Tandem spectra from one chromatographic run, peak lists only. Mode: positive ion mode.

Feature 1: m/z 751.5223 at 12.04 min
751.533	100
748.536	17
749.517	14
226.954	13
146.119	10
685.434	10
696.520	9
434.337	8
320.147	8
584.388	8

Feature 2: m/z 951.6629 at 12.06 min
951.675	100
949.647	21
948.606	17
947.632	13
948.648	12
948.769	10
226.952	9
107.087	8
753.546	8
289.148	8

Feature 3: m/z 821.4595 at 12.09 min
821.470	100
497.307	35
226.949	18
751.542	17
817.516	16
786.496	12
818.570	11
787.487	11
818.506	11
819.602	9

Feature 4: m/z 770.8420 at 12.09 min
226.951	100
498.906	52
497.308	41
313.272	40
158.963	38
430.914	32
362.927	31
634.877	26
519.292	24
499.890	24

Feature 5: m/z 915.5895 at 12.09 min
775.538	100
659.368	67
776.543	58
645.489	52
911.590	51
913.650	49
912.804	47
512.268	46
681.412	42
911.835	41

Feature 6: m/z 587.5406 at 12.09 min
587.545	100
200.963	12
259.171	12
583.920	11
284.910	11
403.405	11
585.369	10
451.131	10
454.183	10
584.389	10

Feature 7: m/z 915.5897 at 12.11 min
915.602	100
226.951	9
912.642	8
659.360	8
775.538	7
851.492	7
776.539	6
362.928	6
660.362	5
777.536	5

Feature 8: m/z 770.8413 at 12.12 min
226.953	100
498.897	77
158.966	35
430.917	34
634.876	33
566.895	22
497.309	21
770.837	19
242.206	19
256.079	17

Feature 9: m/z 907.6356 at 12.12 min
907.647	100
839.493	39
770.841	24
226.950	23
634.873	22
840.481	18
837.479	15
362.928	15
702.872	13
158.963	13

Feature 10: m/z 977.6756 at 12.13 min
977.690	100
839.487	45
226.952	29
362.926	26
915.612	25
566.890	17
775.526	17
776.533	17
841.502	17
916.596	17

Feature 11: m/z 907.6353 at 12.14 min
907.642	100
226.952	74
839.490	40
840.493	30
634.877	19
363.934	17
905.617	15
498.900	13
362.927	13
332.302	11

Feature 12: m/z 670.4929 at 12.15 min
670.498	100
559.376	24
558.376	23
446.257	21
428.239	15
667.404	12
430.911	11
226.951	10
312.130	9
313.306	9

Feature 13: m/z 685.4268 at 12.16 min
683.435	100
682.445	64
682.614	60
226.951	51
621.420	42
683.593	42
682.495	38
586.848	33
272.197	30
616.574	30

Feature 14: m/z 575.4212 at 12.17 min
575.429	100
463.301	13
351.180	6
507.142	5
540.860	5
573.403	5
572.564	4
573.492	3
240.263	3
352.207	3

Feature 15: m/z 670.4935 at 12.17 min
670.503	100
558.380	33
446.249	28
226.950	15
430.908	14
559.376	13
158.965	13
283.257	10
667.417	9
668.629	8

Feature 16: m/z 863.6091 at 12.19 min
863.621	100
725.522	63
726.519	33
226.953	13
469.274	10
861.566	10
859.682	10
859.742	8
861.695	7
861.513	6

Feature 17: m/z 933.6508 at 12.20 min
933.662	100
931.654	31
725.511	26
323.107	25
226.952	19
726.513	19
883.485	17
930.700	15
930.650	12
575.445	11

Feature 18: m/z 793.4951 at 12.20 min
725.518	100
726.520	52
727.523	12
497.311	10
158.962	6
757.059	6
756.534	6
791.667	5
791.477	5
469.281	5

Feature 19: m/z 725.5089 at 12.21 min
725.518	100
685.437	12
497.309	6
469.276	5
686.439	5
470.280	3
498.313	2
313.269	2
285.238	2
687.437	1

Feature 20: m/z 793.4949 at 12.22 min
725.518	100
726.521	39
469.277	18
727.517	16
498.311	10
725.624	9
241.064	6
313.275	6
497.309	6
711.366	6

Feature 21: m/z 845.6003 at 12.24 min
845.612	100
842.689	35
842.633	30
843.588	29
841.687	27
291.192	24
843.667	19
842.576	18
733.485	17
843.753	16

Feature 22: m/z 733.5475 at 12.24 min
226.949	100
430.921	71
669.409	41
158.963	40
283.182	40
557.381	38
731.570	38
494.605	35
731.613	34
426.287	34

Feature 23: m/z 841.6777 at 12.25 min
841.688	100
226.952	66
839.492	47
785.591	32
291.194	24
634.871	23
569.450	22
839.682	21
733.481	21
637.402	21

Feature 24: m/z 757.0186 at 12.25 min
753.541	100
754.540	36
752.534	32
712.385	26
713.384	14
496.293	9
497.288	8
692.451	8
711.372	7
693.706	7

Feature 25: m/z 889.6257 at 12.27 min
751.533	100
889.636	83
752.536	58
753.541	29
497.311	16
495.293	15
313.276	9
886.730	7
754.550	6
773.716	6

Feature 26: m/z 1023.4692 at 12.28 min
751.529	100
752.543	63
977.475	37
226.957	22
978.458	14
400.189	11
535.274	10
966.706	10
107.087	10
453.170	10

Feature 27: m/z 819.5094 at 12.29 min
751.532	100
752.536	51
753.536	18
497.309	15
495.293	10
773.512	7
754.540	5
815.636	4
817.561	4
473.324	4

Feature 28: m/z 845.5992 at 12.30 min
842.644	100
785.592	66
841.677	63
843.659	52
279.086	50
842.693	46
786.596	37
777.550	37
495.295	30
235.094	28

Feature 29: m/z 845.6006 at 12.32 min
845.608	100
843.661	18
785.586	17
842.656	14
733.490	12
841.694	9
279.088	9
297.093	8
291.190	8
777.540	7

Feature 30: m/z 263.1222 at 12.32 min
263.125	100
261.132	63
208.141	8
242.869	8
252.872	7
214.062	7

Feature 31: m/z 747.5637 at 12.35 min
709.380	100
710.383	34
711.378	26
747.574	21
693.347	6
694.349	5
745.560	4
522.592	3
636.445	3
495.292	3

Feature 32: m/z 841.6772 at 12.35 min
777.548	100
841.684	80
226.951	47
430.913	42
566.888	37
778.550	33
839.484	29
497.305	24
785.589	19
702.863	18

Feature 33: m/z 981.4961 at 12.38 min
777.552	100
778.555	60
935.514	30
936.506	18
799.535	18
226.951	16
497.315	14
561.308	11
779.557	11
800.547	11

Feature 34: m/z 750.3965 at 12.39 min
709.381	100
711.383	53
710.384	39
747.576	29
712.384	21
748.581	17
746.844	8
495.295	7
747.862	7
497.308	6

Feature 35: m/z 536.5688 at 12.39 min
284.296	100
285.310	46
270.332	36
336.806	33
328.841	32
325.803	30
262.263	29
286.299	28
533.449	28
256.258	28

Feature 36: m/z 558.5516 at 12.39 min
558.558	100
272.289	8
352.901	8
489.203	7
354.909	7
537.594	7
291.168	6
319.159	6
321.906	6
526.354	6

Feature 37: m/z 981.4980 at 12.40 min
777.551	100
778.552	43
935.516	20
799.527	15
226.951	14
936.502	14
800.536	11
158.966	11
497.311	11
779.555	10

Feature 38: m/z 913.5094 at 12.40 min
777.551	100
778.549	47
779.556	11
497.307	9
846.609	6
521.310	6
226.956	5
911.642	5
910.664	4
523.317	4

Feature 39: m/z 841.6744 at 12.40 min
777.549	100
778.554	35
841.687	16
279.084	11
497.311	11
226.951	8
702.867	7
839.487	7
634.884	7
430.919	6

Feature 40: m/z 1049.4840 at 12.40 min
777.547	100
778.553	49
800.542	25
1003.490	19
561.298	17
779.551	13
375.144	12
1047.680	11
522.300	10
1046.738	10

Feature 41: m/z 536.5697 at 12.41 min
284.294	100
534.566	46
254.286	30
226.953	26
265.965	24
399.207	24
464.513	23
319.895	23
423.101	23
534.342	23

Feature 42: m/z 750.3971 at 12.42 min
709.380	100
711.381	47
712.384	45
710.385	37
747.579	23
748.582	21
746.848	16
747.844	16
693.350	9
636.455	7

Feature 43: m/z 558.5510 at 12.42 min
558.558	100
516.515	12
352.900	11
555.593	10
146.121	9
165.085	9
216.925	9
555.870	9
285.106	8
352.958	8

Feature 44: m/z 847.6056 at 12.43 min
845.609	100
777.552	82
778.553	46
279.086	23
847.617	14
779.556	14
497.308	12
799.534	11
733.485	10
673.465	9

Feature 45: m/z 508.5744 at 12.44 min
508.582	100
226.956	6
256.301	5
471.798	5
472.304	5
469.331	4
268.307	4
368.980	4
437.178	4
505.353	4

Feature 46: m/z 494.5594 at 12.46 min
494.565	100
226.953	14
492.551	5
362.926	3
158.966	3
294.937	2
425.129	1
270.316	1
430.915	1
125.133	1

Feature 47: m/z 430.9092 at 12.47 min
226.951	100
158.964	11
227.956	11
429.329	9
311.292	9
170.815	7
184.887	7
218.105	6
371.169	6
87.097	6

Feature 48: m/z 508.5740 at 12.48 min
508.579	100
226.952	11
464.524	6
449.162	6
166.111	6
305.179	6
485.911	6
235.093	6
210.118	6
237.985	6

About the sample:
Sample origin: Cyanobacteria
Acquired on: maXis
Preparation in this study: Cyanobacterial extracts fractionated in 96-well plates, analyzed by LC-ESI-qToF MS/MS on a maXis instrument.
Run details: method: LC-ESI-qToF MS/MS, maXis
Dataset: Cyanobacteria
Repository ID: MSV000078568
